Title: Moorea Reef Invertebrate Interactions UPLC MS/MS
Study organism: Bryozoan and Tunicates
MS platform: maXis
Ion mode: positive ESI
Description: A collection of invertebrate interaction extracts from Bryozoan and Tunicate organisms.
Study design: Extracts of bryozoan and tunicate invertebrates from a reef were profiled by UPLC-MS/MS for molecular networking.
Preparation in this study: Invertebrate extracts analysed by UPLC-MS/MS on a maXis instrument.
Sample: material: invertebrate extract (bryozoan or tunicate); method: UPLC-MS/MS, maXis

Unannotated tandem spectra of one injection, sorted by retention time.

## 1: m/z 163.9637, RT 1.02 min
89.9508:30 95.0132:36 106.9643:37 113.9941:46 115.0285:32 115.9700:36 124.9752:63 126.0889:32 133.9765:58 134.9310:28 142.9821:100 143.9940:32 148.0243:32 155.9709:31

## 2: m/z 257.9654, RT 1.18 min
104.1162:46 115.9733:52 132.0654:44 132.1111:41 140.0311:45 194.9038:79 198.9156:50 210.1075:41 212.9424:49 214.9264:54 234.9383:100 239.0247:43 251.1110:41 252.9537:46

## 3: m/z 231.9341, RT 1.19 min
101.9499:37 110.9797:36 123.9429:39 159.0336:40 169.9448:44 176.8456:37 183.0218:54 185.9312:40 186.9328:55 187.9245:36 191.9401:61 198.9090:54 198.9324:100 216.9386:95

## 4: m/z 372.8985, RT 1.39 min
136.9299:34 181.0682:44 182.0544:37 244.0882:30 248.9348:39 261.0313:43 280.9247:28 321.8601:29 330.3906:38 331.2154:34 347.3746:39 354.8817:100 354.9208:34 355.8835:31

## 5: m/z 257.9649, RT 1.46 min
101.1043:29 120.0765:30 139.9346:32 153.0217:30 164.9827:30 177.1024:32 184.9698:38 199.9976:44 216.9268:32 218.9487:31 225.1637:34 232.9630:38 234.9443:100 253.9494:32

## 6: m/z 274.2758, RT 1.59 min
66.0707:52 105.0538:51 116.9327:52 152.9527:42 198.9306:100 205.8937:49 212.9219:54 228.9488:46 236.9689:52 238.2504:44 239.9237:48 248.9378:55 269.8874:52 269.9266:54

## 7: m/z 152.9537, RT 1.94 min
56.9967:20 111.0112:20 112.0025:12 116.9367:21 134.9413:100 135.9402:26 136.9441:29 140.9953:19 152.9506:52

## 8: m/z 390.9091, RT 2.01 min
141.0473:46 149.0259:40 196.1291:37 276.3463:76 299.3387:36 312.8956:47 329.1697:44 341.8657:39 343.3788:54 354.8758:100 355.8930:39 361.2362:40 372.9052:56 389.2621:50

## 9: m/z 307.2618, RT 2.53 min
119.0847:38 161.0895:41 165.9395:48 228.8918:37 234.9526:35 235.0106:37 237.8762:54 247.9100:40 251.9092:100 253.1355:35 263.9044:85 264.9115:44 293.9094:60 295.1997:44

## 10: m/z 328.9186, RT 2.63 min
131.0799:50 166.0599:50 175.1149:53 202.9506:63 215.8957:55 237.0885:54 251.9123:53 255.9565:47 263.8992:48 265.8998:48 272.9021:49 285.1274:100 308.9502:54 325.1622:49

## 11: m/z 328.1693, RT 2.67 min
110.0827:49 129.1020:100 135.9611:49 194.1482:50 220.9042:50 223.1625:49 226.7542:50 233.9902:49 234.1545:55 242.1809:52 275.0452:49 300.9065:53 305.6727:48 314.1635:53

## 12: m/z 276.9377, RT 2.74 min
97.9671:30 130.0526:33 134.9421:57 151.0254:28 162.9426:32 178.0804:36 180.9451:28 186.9986:35 198.9308:31 212.9174:89 217.1130:31 221.0993:29 230.9182:31 234.9508:100
